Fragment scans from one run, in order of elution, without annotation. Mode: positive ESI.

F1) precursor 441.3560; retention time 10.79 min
strong (>30%): 441.3543
medium (5-30%): 184.8846 184.9902 282.9631 340.8363 351.6717 439.1895

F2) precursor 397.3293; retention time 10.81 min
strong (>30%): 397.3276
medium (5-30%): 81.0683 253.1017 265.0171 285.1326 337.0899
weak (<5%): 357.7460

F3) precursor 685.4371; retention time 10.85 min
strong (>30%): 353.2866 685.4430
medium (5-30%): 81.0299 277.2117 281.0485 354.2871 355.0667 361.1317 380.1980 423.8023 496.2538 519.7497 530.3226 558.7349 561.7399 595.3915 670.9574 682.2874 683.4672 683.7725
weak (<5%): 349.2685 446.6967

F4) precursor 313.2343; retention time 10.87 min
strong (>30%): 81.0303 139.0717
medium (5-30%): 84.0814 99.0392 109.0603 121.0682 137.0586 147.1155 148.1214 152.0750 164.1183 167.1041 193.0396 201.8556 225.1513 247.9634 254.1546 255.9498 259.0948 280.0417 309.2762 311.3121

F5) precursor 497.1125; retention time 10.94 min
strong (>30%): 495.3469 497.1108
medium (5-30%): 157.1209 267.0022 368.3545 469.0825 482.5850 494.5759 494.7522 494.9468 495.3010

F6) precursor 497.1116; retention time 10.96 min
strong (>30%): 497.1137
medium (5-30%): 141.0008 168.0526 184.8855 260.9909 346.1172 359.0209 431.0894 495.3375
weak (<5%): 81.0683 197.8735 216.0028 281.0397 337.0052 344.9865 357.0735 392.1577 402.7441 421.7097 432.0799 479.4018 494.3873

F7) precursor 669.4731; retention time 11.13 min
strong (>30%): 669.4692
medium (5-30%): 185.0238 283.2568 318.2019 319.2064 319.2369 329.0777 341.2375 361.2045 363.6989 373.2404 400.9994 441.2193 483.0796 554.3213 559.3348 637.0919 666.4904
weak (<5%): 317.2051 358.2466 495.2651 497.2760

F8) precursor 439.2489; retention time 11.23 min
strong (>30%): 439.2512
medium (5-30%): 91.0551 183.0411 184.9016 201.0554 215.9993 259.1252 266.8917 269.2086 291.0795 328.0429 345.7975 353.1789 355.0777 356.0002 365.1642 390.2124 393.2213 437.2536

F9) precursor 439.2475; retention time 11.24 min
strong (>30%): 439.2488
medium (5-30%): 191.1219 217.0492 224.0371 224.0584 268.0031 352.6800 355.0590 389.7242 437.1653

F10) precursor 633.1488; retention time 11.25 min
strong (>30%): 633.1533
medium (5-30%): 207.2626 223.0663 224.0591 225.0446 225.1005 267.0028 271.9767 299.0654 301.0639 371.0555 373.0995 375.1027 431.0616 596.3918 630.4944 631.2531 631.4406
weak (<5%): 167.0386 372.1079 374.0732 617.4713

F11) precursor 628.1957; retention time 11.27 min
strong (>30%): 223.0640 225.0435 285.0096 299.0629 300.0622 355.0699 371.1025
medium (5-30%): 224.0666 226.0406 266.9972 268.9735 281.0506 283.0367 286.0096 297.0807 301.0597 356.0715 357.0714 359.0263 372.1050 373.0952 445.1224

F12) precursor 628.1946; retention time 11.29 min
strong (>30%): 223.0625 225.0426 285.0096 299.0607 355.0699 371.1002 372.1013
medium (5-30%): 207.0317 224.0632 266.9968 281.0504 283.0308 286.0065 297.0806 300.0608 356.0673 357.0681 359.0263 373.0887 429.0851 445.1164 446.1190

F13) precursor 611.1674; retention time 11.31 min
strong (>30%): 223.0641 225.0407 285.0104 286.0108 287.0075 299.0616 355.0663 356.0733 371.1033 372.1004 445.1156
medium (5-30%): 209.0077 224.0636 239.0955 267.0022 283.0405 300.0639 301.0580 357.0671 358.0773 373.0931 609.4175

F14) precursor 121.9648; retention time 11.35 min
strong (>30%): 121.9646
medium (5-30%): 121.9225 122.0703 122.0932

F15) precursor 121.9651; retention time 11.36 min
strong (>30%): 121.9661
medium (5-30%): 101.0232 119.0231

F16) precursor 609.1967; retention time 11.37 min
strong (>30%): 609.2042
medium (5-30%): 131.0856 285.0103 301.0631 355.0634 371.1011 549.0355 561.9413 585.7388 603.9016 607.1948 607.3679
weak (<5%): 233.1688 246.9576 297.0747 299.0665 331.7358 372.1082 402.9598 569.3963 588.8898 607.2882

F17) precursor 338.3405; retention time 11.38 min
strong (>30%): 338.3443
medium (5-30%): 97.0674 110.0949 111.1147 114.0896 123.0415 128.1059 163.1444 191.1778 198.1833 237.2267 254.2476 297.2975 303.3057 321.3132
weak (<5%): 93.0656 95.0821 200.9770 206.8578 271.2764 278.2533 325.1606

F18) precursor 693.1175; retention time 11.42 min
strong (>30%): 693.1257
medium (5-30%): 133.0724 165.0683 227.0233 347.1411 419.9931 420.9924 427.2858 505.1530 565.0714 578.2391 618.4460 639.0642 640.1921 690.9810
weak (<5%): 359.0312 490.0923 523.8323 554.4303 632.3314 682.0424

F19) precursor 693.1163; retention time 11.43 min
strong (>30%): 693.1172
weak (<5%): 80.9455 117.0843 149.0366 157.1371 346.9814 358.0777 358.9697 360.7952 435.8165 489.0456 502.6750 566.0850 573.0467 580.1171 595.1661 630.2878 655.1432 663.4368 669.4304 690.2203 690.4329

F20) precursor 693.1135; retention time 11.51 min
strong (>30%): 693.1183
medium (5-30%): 191.0006 233.1756 299.0506 311.3062 344.9720 356.0545 411.1114 415.2744 416.9840 448.3456 455.8560 500.8165 575.4719 655.1113 676.6093 677.5857 689.5219 691.4535 691.4963
weak (<5%): 305.8730 647.0645

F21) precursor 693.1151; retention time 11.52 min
strong (>30%): 693.1146
medium (5-30%): 137.0935 283.0313 287.0019 293.1724 299.1641 319.1172 319.9413 359.0092 385.2561 400.2909 413.2595 414.2812 480.9263 519.7673 534.1729 565.3745 689.5016 691.4217 691.5042
weak (<5%): 430.9015 435.8569

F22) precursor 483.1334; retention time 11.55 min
strong (>30%): 483.1319
medium (5-30%): 224.0647 283.0400 299.0832 359.0591 374.0907 409.7896 441.8886
weak (<5%): 133.9732 214.9779 225.0387 225.0641 239.0909 281.8415 300.0744 301.0642 357.0635 372.1230 375.1755 413.2739 463.3949 468.1368

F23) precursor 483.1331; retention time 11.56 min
strong (>30%): 483.1340
medium (5-30%): 287.0105
weak (<5%): 133.0984 221.0838 223.0602 225.0405 225.0571 229.1418 239.0643 240.0937 249.9792 267.0108 284.0252 298.0736 299.0744 300.0342 300.0610 329.1168 358.0628 373.0888 423.3211 468.9652

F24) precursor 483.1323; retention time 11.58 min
strong (>30%): 483.1271
medium (5-30%): 92.0555 151.1055 179.9769 184.8889 200.9874 283.0240 283.2545 293.0482 299.0571 300.0558 322.8202 344.8287 356.0670 359.0582 374.1141 382.8981 421.8387 467.3792 481.1646 481.3194
weak (<5%): 463.8606

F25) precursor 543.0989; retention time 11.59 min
strong (>30%): 543.1019
medium (5-30%): 115.1130 185.1339 189.1712 225.0681 285.7920 287.1781 317.2056 540.4617
weak (<5%): 126.0647 147.0108 214.1562 215.9903 224.9927 227.0432 283.2577 315.2502 361.7133 416.3046 476.7484 522.3265 540.4247

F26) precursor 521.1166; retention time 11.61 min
strong (>30%): 223.0641 225.0404 299.0591
medium (5-30%): 160.9526 167.0600 207.0319 209.0088 215.9732 224.0642 226.0397 227.0299 229.0235 265.0262 281.0474 283.0180 283.0362 284.0323 297.0829 300.0605 302.0611 479.3133 503.0974

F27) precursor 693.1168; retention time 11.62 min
strong (>30%): 693.1127
medium (5-30%): 215.1389 225.0001 225.0653 257.2162 329.0388 360.0228 402.9748 403.0163 412.2226 414.3736 419.0055 421.9810 437.1970 492.0420 495.2635 505.3732 614.9899 629.7186 655.1509 689.4604 691.4543

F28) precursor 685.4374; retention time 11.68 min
strong (>30%): 685.4415
medium (5-30%): 239.0967 283.0311 328.0826 417.3298 458.9760 470.3611 508.2054 594.7958 625.2050 664.4394 683.2597

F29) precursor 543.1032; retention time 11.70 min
strong (>30%): 543.0958
medium (5-30%): 81.0280 167.0529 173.9802 225.0554 226.0447 227.0493 299.0487 299.0754 300.0593 303.0594 386.2336 402.9905 424.8172 433.0570 523.1263
weak (<5%): 298.0945 301.0493 302.0496 362.0172 389.7538 541.4069

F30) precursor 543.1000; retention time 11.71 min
strong (>30%): 543.0985
medium (5-30%): 149.0489 223.0651 299.1158 364.0144 481.3780 506.1000 540.3926
weak (<5%): 101.0684 213.1480 225.0681 227.0406 310.1456 331.9151 351.7196 406.9256 430.6791 435.1137 438.3483 478.8276 496.7539 505.0720

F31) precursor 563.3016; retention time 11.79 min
strong (>30%): 563.3000
medium (5-30%): 108.0873 115.0798 118.0930 349.8211 375.1555 405.2111 433.2444 435.2526 446.2258 447.2116 461.2341 476.6792 535.2864 536.3204 560.4205
weak (<5%): 432.1910 434.2357 506.2339 517.2173 518.3046 561.5816

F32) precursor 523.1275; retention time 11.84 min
strong (>30%): 523.1275
medium (5-30%): 149.0424 269.1890 295.0833
weak (<5%): 182.8973 215.9952 219.1029 227.0331 244.0658 301.8196 325.1600 352.0250 352.7449 353.1017 361.0207 375.2191 414.7029 495.8373 503.1230 521.1249 521.3199

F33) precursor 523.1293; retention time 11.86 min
strong (>30%): 523.1276
weak (<5%): 138.0957 145.0977 207.1404 284.8113 299.0525 300.0572 301.0725 322.7872 362.0344 385.1397 405.0150 410.1172 419.0101 458.7035 465.9899 482.6877 487.1267 505.1271 519.7296

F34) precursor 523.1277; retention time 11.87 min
strong (>30%): 523.1296
medium (5-30%): 168.0384 299.0614 300.0610
weak (<5%): 133.0980 190.8906 192.8520 223.0923 225.0690 272.9763 288.2909 301.0606 302.8109 374.0991 418.0324 451.2330 472.3044 500.9742 504.1100 515.3548

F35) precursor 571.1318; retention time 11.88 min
strong (>30%): 571.1307
medium (5-30%): 543.1001 545.1075
weak (<5%): 149.0422 151.0240 191.8972 195.9667 196.9756 224.0660 239.1135 243.1729 356.2725 375.8212 380.9821 399.1618 487.3300 544.1307 546.0874 550.4208 564.3199 567.8606 569.1677

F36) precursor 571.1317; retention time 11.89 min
strong (>30%): 571.1288
weak (<5%): 117.0813 147.0658 169.0508 175.1400 185.1316 206.1454 207.0751 214.1643 229.1530 299.0663 300.0641 302.0698 347.2819 401.0008 417.0368 505.1107 543.0993 544.1005 545.0973 551.9025 555.6615

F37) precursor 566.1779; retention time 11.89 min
strong (>30%): 90.9803 209.0109 237.9810 239.0961 266.9970 281.0515 299.0580 300.0640 301.0671 322.0455 346.9673 348.9497 359.0268 415.0379 503.1116 503.1462 504.1059 543.0831
medium (5-30%): 167.0131 211.0312 447.1889 500.3237

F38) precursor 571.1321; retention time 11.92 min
strong (>30%): 571.1316
medium (5-30%): 239.0159 301.0646 331.1340 466.2745 543.0984 544.0946
weak (<5%): 117.0898 157.1027 169.0346 189.9611 231.1855 234.1611 251.0197 283.0495 287.2428 301.2144 503.3486 505.1149 525.1123 530.3484 545.0975

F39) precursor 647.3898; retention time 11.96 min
strong (>30%): 645.4755 647.3879
medium (5-30%): 121.0110 171.1177 179.0045 225.0201 241.1254 280.8712 323.0067 327.8646 333.2055 350.9551 367.2412 385.7590 393.1159 409.7196 411.2300 435.2095 585.4135 599.4760
weak (<5%): 469.7305

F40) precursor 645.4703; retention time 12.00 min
strong (>30%): 645.4714
medium (5-30%): 139.0764 202.8689 223.1665 313.2743 332.1897 333.1953 336.9771 349.2375 389.2420 429.0938 480.8577 491.7744 559.3312 643.1805 643.2418 643.4725 643.5143

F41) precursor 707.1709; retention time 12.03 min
strong (>30%): 707.1701
weak (<5%): 101.0726 224.1011 225.0482 226.0356 267.0039 287.0045 301.0690 355.0734 357.0612 359.0333 360.0316 371.0968 372.0988 373.1053 430.0883 431.0916 447.1071 448.1309 449.1265 537.1464 705.4838

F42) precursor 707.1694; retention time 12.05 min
strong (>30%): 707.1694
weak (<5%): 223.0654 225.0446 226.0447 227.0393 239.0952 297.0849 299.0671 300.0695 301.0616 355.0693 356.0645 357.0673 371.1114 372.1039 373.0998 429.0865 430.0871 431.0953 445.1237 446.1182 447.1189

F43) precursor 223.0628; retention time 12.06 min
strong (>30%): 207.0365 208.0310 209.0128 214.9862 223.0658
medium (5-30%): 141.9287 156.9760 169.0430 178.9570 187.9599 194.9949 195.0096 199.9395

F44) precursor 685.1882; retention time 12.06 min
strong (>30%): 223.0626 225.0430 285.0094 299.0612 355.0681 359.0280 371.0998 429.0841 445.1203
medium (5-30%): 149.0443 209.0087 224.0665 266.9969 356.0746 357.0688 360.0304 361.0273 372.1024 373.0821 430.0923 431.0878 446.1254

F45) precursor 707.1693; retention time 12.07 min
strong (>30%): 707.1694
weak (<5%): 223.0607 225.0449 227.0365 285.0100 286.0094 297.0809 299.0641 300.0663 355.0708 356.0674 357.0663 361.0303 371.1023 372.0996 373.0998 374.1009 429.0882 430.0905 431.0863 446.1252 447.1192

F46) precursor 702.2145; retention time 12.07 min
strong (>30%): 223.0635 225.0433 285.0084 297.0804 299.0598 300.0621 355.0700 359.0261 371.0986 372.1000 429.0883 445.1202
medium (5-30%): 149.0441 207.0290 226.0438 281.0518 283.0292 356.0690 357.0707 373.0959 446.1242 447.1146

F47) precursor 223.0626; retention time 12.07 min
strong (>30%): 159.9445 192.0016 200.9756 210.0200 223.0656
medium (5-30%): 143.9735 155.8836 155.9687 155.9845 156.9787 200.9354 207.0106 207.0338 208.9633 209.0078

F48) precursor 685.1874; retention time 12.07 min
strong (>30%): 207.0324 223.0630 225.0427 285.0067 299.0650 355.0681 359.0287 371.1022 372.0961 429.0880 445.1183
medium (5-30%): 91.0550 167.0537 266.9950 267.9975 283.0300 300.0629 341.0183 356.0728 361.0309 373.0942 430.0885

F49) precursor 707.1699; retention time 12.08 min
strong (>30%): 707.1699
weak (<5%): 223.0604 224.0639 225.0447 227.0410 286.0112 287.0057 299.0625 300.0619 301.0609 357.0690 359.0257 361.0213 371.0997 372.0997 373.0961 374.1031 431.0947 445.1105 446.1270 447.1164 705.4843

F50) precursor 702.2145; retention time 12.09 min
strong (>30%): 223.0634 225.0461 285.0066 299.0604 355.0674 359.0317 371.0967 445.1183
medium (5-30%): 167.0553 226.0427 267.9991 268.9927 287.0012 297.0849 341.0244 356.0729 360.0310 372.1064 373.0946 429.0789 446.1128 447.1269

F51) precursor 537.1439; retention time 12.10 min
strong (>30%): 537.1467
medium (5-30%): 181.1163 212.9699 223.0609 225.0148 225.0396 227.0355 232.9848 237.9788 282.2877 343.8624 357.0597 360.0291 371.0500 433.9759 435.2504 447.2077 450.0255 454.9106 525.2787 535.1108
weak (<5%): 296.1111

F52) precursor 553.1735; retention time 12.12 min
strong (>30%): 553.1709
weak (<5%): 123.1176 135.9704 184.8889 216.0004 219.9839 234.1588 254.9780 275.1877 294.1219 295.3235 295.8911 299.1816 310.8472 373.1078 447.3674 526.4897 527.9904 536.9917 538.0098 550.6359 551.2503

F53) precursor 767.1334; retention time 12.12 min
strong (>30%): 767.1302
medium (5-30%): 87.9755 225.0431 280.8011 328.9781 403.9817 415.0297 439.2218 556.7006 563.0417 573.9945 579.1171 580.1083 581.1042
weak (<5%): 82.9435 175.1309 216.1674 352.8547 405.9471 419.9992 476.9984 639.4840

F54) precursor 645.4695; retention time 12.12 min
strong (>30%): 333.2058 645.4678
medium (5-30%): 210.9143 231.0594 283.0531 314.2857 318.8648 319.2253 319.8064 334.2096 389.2075 418.7741 437.2128 519.3919 520.3751 524.8594 546.6584 601.2906 642.4935 643.5878
weak (<5%): 563.3638

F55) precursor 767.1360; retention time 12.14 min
strong (>30%): 767.1376
weak (<5%): 75.0410 168.1172 170.0710 223.0575 242.1696 299.0514 344.9781 356.0603 357.0705 386.7490 400.9845 402.9774 441.2844 489.0570 508.0832 563.1150 581.0917 655.1247 690.4165 751.5107 764.4611

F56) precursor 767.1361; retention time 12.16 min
strong (>30%): 767.1345
medium (5-30%): 210.9863 223.0766 225.0371 282.1213 299.0580 301.0681 373.1034 419.9916 431.0654 580.1104 764.0308
weak (<5%): 144.9315 166.1338 195.1004 279.2216 285.0196 303.0313 357.0539 478.2342 654.1451 733.0361

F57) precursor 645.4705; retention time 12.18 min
strong (>30%): 645.4649
medium (5-30%): 389.2329 479.0181 503.1252 519.3931 641.9149 643.4678
weak (<5%): 80.9472 81.0680 158.9636 184.8889 299.0676 313.2712 430.0764 473.2910 484.8865 505.1172 520.4011 533.3682 579.3123 627.3271 632.7408

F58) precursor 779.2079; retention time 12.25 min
strong (>30%): 779.2075
medium (5-30%): 143.0458 225.0374 286.0035 299.0599 301.0595 307.1428 318.8863 355.0718 356.0792 357.0667 360.0366 371.0981 372.1028 373.0919 429.0928 430.1001 431.0886 445.1032 445.1334 446.1207 447.1259

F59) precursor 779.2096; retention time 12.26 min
strong (>30%): 779.2059
medium (5-30%): 239.0893 299.0632 300.0589 355.0755 371.1019 372.1031 429.0878 446.1189
weak (<5%): 224.0441 281.0497 295.9504 313.1255 356.0739 377.1501 442.1169 449.1239 506.0661 561.9993 659.5081 777.2205 777.5228

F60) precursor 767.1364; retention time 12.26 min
strong (>30%): 767.1308
medium (5-30%): 169.0500 201.1268 209.0135 229.1598 231.0235 281.1462 299.0583 300.0726 300.8545 314.2231 349.8233 351.1541 477.3284 478.9810 479.1126 595.3904 611.4053 645.4547 707.6964 759.3753 764.0347

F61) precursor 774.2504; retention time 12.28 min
strong (>30%): 225.0408 226.0402 299.0615 355.0713 371.1010 373.0932 445.1190 770.1273 771.5123
medium (5-30%): 207.0441 221.0838 223.0573 239.0944 240.1020 281.0513 285.0078 297.0761 300.0594 343.0071 369.1133 374.1140 772.0322

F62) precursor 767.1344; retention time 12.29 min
strong (>30%): 767.1351
medium (5-30%): 180.9847 184.8800 197.0118 210.8772 225.0436 225.0611 226.8934 265.0487 331.1679 332.7757 423.2276 502.6754 529.4011 546.6343 591.0743 625.3693 637.4778 663.4835 719.4998 756.4715 763.2674

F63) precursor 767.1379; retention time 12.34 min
strong (>30%): 767.1367
medium (5-30%): 101.0697 149.0336 225.0438 234.0871 285.0109 295.1546 298.0808 313.2735 344.7162 344.9886 472.0752 489.0877 509.0780 515.7302 560.8831 665.1573 763.5032 764.2424 764.5138 764.5523 765.1630

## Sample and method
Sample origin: Citrus sinensis
Acquired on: maXis 4G
Preparation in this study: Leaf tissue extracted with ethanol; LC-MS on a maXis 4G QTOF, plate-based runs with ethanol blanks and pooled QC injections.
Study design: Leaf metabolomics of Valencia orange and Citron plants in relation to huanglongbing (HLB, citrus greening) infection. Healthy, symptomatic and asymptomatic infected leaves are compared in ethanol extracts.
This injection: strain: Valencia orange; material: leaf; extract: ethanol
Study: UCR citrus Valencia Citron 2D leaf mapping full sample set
